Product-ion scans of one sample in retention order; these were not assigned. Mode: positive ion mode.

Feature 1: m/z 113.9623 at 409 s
M/Z|Abund %
85.9385|5
90.9417|20
100.9429|30
113.9641|100

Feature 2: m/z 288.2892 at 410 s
M/Z|Abund %
88.0743|3
95.0833|3
122.0722|4
145.1007|4
174.9568|3
177.9684|5
184.0711|3
200.9396|4
224.0924|3
225.9806|4
242.2493|5
246.9955|4
248.3117|5
265.0403|5
268.0681|3
270.1773|3
275.9796|5
288.2892|100

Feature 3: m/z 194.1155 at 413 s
M/Z|Abund %
99.9802|6
109.0993|7
131.0811|9
133.9667|6
134.9605|8
135.0264|7
135.0419|17
144.0582|7
144.9302|7
149.0136|6
149.9375|7
163.0725|6
165.0742|7
170.9447|11
173.0109|5
175.0791|9
192.0112|8
194.1167|100

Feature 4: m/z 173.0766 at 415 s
M/Z|Abund %
130.9611|8
130.9948|8
131.9299|42
132.0002|8
133.9262|7
149.0020|12
149.9403|10
150.0144|15
151.9656|7
152.0364|4
154.9617|8
161.0458|4
162.0799|9
173.0781|100

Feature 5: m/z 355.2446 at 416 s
M/Z|Abund %
189.0499|9
189.0726|7
191.9627|8
202.9334|9
205.0137|7
218.9602|12
230.9981|14
246.9259|7
250.8652|9
271.0253|12
277.1790|12
295.2177|13
296.9844|8
300.9072|8
318.0142|9
334.2065|13
343.0686|8
355.2448|100

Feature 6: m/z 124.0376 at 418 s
M/Z|Abund %
78.0320|1
80.0407|2
83.0589|3
91.1062|2
100.0302|2
124.0372|100

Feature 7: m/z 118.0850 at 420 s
M/Z|Abund %
76.9317|8
98.9749|5
108.0206|11
118.0848|100

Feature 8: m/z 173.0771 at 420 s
M/Z|Abund %
128.9837|6
130.0618|11
131.9252|25
132.0068|14
132.9323|8
133.9195|9
149.9431|16
150.9452|6
150.9728|9
155.9733|7
165.0909|9
167.9478|12
173.0779|100

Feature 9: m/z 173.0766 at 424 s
M/Z|Abund %
110.9131|5
110.9882|8
125.9629|7
129.0653|5
130.0563|8
130.9602|9
131.9590|10
132.0064|18
133.9272|15
149.9400|19
150.0115|13
154.9413|14
158.9317|11
161.9817|18
162.9952|12
173.0763|100

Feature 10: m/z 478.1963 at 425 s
M/Z|Abund %
158.0601|8
209.1012|9
238.1143|9
256.1174|8
271.1024|9
282.9596|8
284.1172|8
297.1163|25
304.1167|21
330.1253|9
334.9875|10
346.1440|11
404.1591|16
433.8043|9
450.2106|15
461.4211|10
476.1166|9
478.1936|100

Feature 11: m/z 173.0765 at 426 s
M/Z|Abund %
108.9158|13
125.9614|7
125.9865|5
126.0248|8
130.0579|7
131.9249|9
132.8865|9
133.9278|6
146.0609|7
147.0276|9
149.9363|9
149.9529|7
151.0760|7
165.9696|5
173.0753|100

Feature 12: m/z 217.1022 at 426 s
M/Z|Abund %
110.9761|11
133.9273|5
134.0682|9
139.9997|5
149.0121|5
157.0115|10
158.0118|5
158.0711|5
174.9799|5
176.9520|7
183.1019|5
189.0584|7
193.0181|8
195.0213|12
199.1127|6
204.0971|9
210.9844|6
217.1014|100

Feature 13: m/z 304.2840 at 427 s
M/Z|Abund %
113.0587|14
118.0826|13
118.9948|10
122.0819|11
136.9285|11
160.9563|10
174.9887|9
179.1082|11
196.9673|11
197.0155|13
204.9860|14
221.1066|18
231.9659|9
249.0162|12
263.0170|11
282.9882|11
284.0258|11
304.2857|100

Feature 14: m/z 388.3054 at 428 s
M/Z|Abund %
85.0297|14
107.0837|8
136.0063|9
149.0252|10
159.0370|18
165.0625|13
169.9798|12
184.0731|20
223.8861|12
253.0910|8
269.0177|10
293.8784|9
303.1798|12
304.9551|12
307.8404|11
363.2596|10
363.9896|11
388.3047|100

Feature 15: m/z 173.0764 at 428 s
M/Z|Abund %
84.9596|11
112.0726|13
118.8760|4
130.9346|9
131.9276|16
132.9535|8
133.9305|9
144.9985|10
149.9400|17
149.9635|18
151.0414|8
155.9696|6
173.0775|100

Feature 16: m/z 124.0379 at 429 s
M/Z|Abund %
80.0509|2
84.9582|2
113.9638|2
124.0375|100

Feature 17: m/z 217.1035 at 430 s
M/Z|Abund %
97.9969|13
109.0974|8
132.9590|8
133.9298|16
134.8811|6
134.9586|10
135.9262|8
149.9858|7
151.9742|10
158.0141|7
174.9573|15
174.9857|8
175.9838|6
194.9828|8
195.0539|12
205.9884|12
208.0035|7
217.1021|100

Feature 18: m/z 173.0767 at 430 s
M/Z|Abund %
121.0087|8
122.0232|11
131.0802|8
131.9296|5
132.0029|14
132.8951|16
144.0198|6
149.9379|19
149.9670|13
173.0776|100

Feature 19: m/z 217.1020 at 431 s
M/Z|Abund %
92.9939|11
98.9749|21
101.9493|9
128.0821|12
133.9268|15
140.0042|9
143.9653|10
158.0101|13
174.9495|10
174.9957|14
192.9799|12
193.0376|21
193.9692|11
193.9969|9
194.9669|10
194.9908|12
195.0362|15
217.1050|100

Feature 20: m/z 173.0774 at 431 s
M/Z|Abund %
84.9604|8
109.0918|4
113.0313|16
121.0088|9
128.9861|10
130.0159|14
130.0622|8
130.0960|6
131.9260|28
132.9587|9
142.9544|11
151.0873|11
160.9701|10
173.0741|100

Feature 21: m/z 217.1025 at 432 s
M/Z|Abund %
76.0758|8
97.9921|12
116.9865|9
133.9308|15
134.9570|8
141.9999|8
149.0178|8
152.9656|11
165.0990|12
169.9907|8
175.9156|5
176.0035|5
191.9655|8
195.0062|10
195.0326|7
195.0504|19
217.1050|100

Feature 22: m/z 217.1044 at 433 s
M/Z|Abund %
97.9828|7
120.0343|5
133.9206|14
134.9559|6
143.9731|5
151.9785|4
156.9456|10
158.0118|6
169.0622|10
175.9843|5
176.9550|8
177.0080|9
184.0724|8
191.9716|7
194.0320|8
194.9805|8
213.0355|8
217.1028|100

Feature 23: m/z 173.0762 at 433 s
M/Z|Abund %
87.0546|16
130.9852|12
131.9278|21
131.9519|10
132.0047|13
132.9567|10
149.9394|12
150.9679|10
151.9383|6
153.9534|16
156.9663|7
167.9706|8
173.0743|100

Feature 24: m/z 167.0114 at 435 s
M/Z|Abund %
81.0708|9
84.9593|100
87.0425|15
89.0574|17
102.9708|17
124.0139|9
125.9837|87
126.9964|9
141.1024|9
143.9971|31
144.0572|7
152.0585|15
160.9074|11

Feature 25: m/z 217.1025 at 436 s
M/Z|Abund %
92.8965|6
98.9747|4
123.9310|9
133.9264|9
135.9241|6
139.9985|5
142.9578|6
150.9510|7
151.9384|12
152.9418|4
165.0049|4
176.9631|5
177.9999|8
184.0101|9
192.9833|16
200.1709|4
204.9720|6
217.1048|100

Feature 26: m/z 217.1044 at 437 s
M/Z|Abund %
84.9545|8
98.9782|12
115.9615|6
115.9892|5
130.9981|6
133.9241|5
133.9663|7
134.0945|6
151.9405|5
159.0038|5
165.9940|8
167.0717|5
179.9704|5
185.0492|9
185.0815|7
199.9675|6
205.0736|7
217.1058|100

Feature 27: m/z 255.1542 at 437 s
M/Z|Abund %
97.0980|9
115.9611|9
132.9564|8
139.0102|9
140.9954|14
167.0119|7
170.0595|14
191.9703|23
196.8551|12
197.0729|26
201.9637|13
202.0176|17
212.9832|8
218.9840|17
224.9794|9
234.0549|12
239.1498|10
255.1576|100

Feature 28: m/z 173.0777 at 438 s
M/Z|Abund %
117.0691|5
123.9666|6
125.9619|5
131.9307|10
132.8852|6
133.9306|5
137.9668|6
149.9633|17
150.0137|10
151.9391|7
153.9605|10
155.9685|13
160.0397|6
165.0072|6
167.0141|9
167.9490|6
170.0430|10
173.0756|100

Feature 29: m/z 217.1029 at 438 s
M/Z|Abund %
112.0065|11
123.1127|11
133.9297|14
135.9250|9
142.9535|12
145.0686|10
158.0072|20
174.0953|9
174.9574|29
175.0161|13
176.9811|16
185.0726|18
187.0809|13
190.9936|9
192.8889|15
199.0727|20
212.9938|12
217.1047|100

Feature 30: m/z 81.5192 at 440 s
M/Z|Abund %
76.5140|32
79.0170|100

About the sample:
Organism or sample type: Mus musculus
Acquired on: Bruker impact HD (Q-TOF)
Sample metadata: time: embryonic day 15.5
Study: Maternal and fetal metabolites during MIA (mosue) E15.5
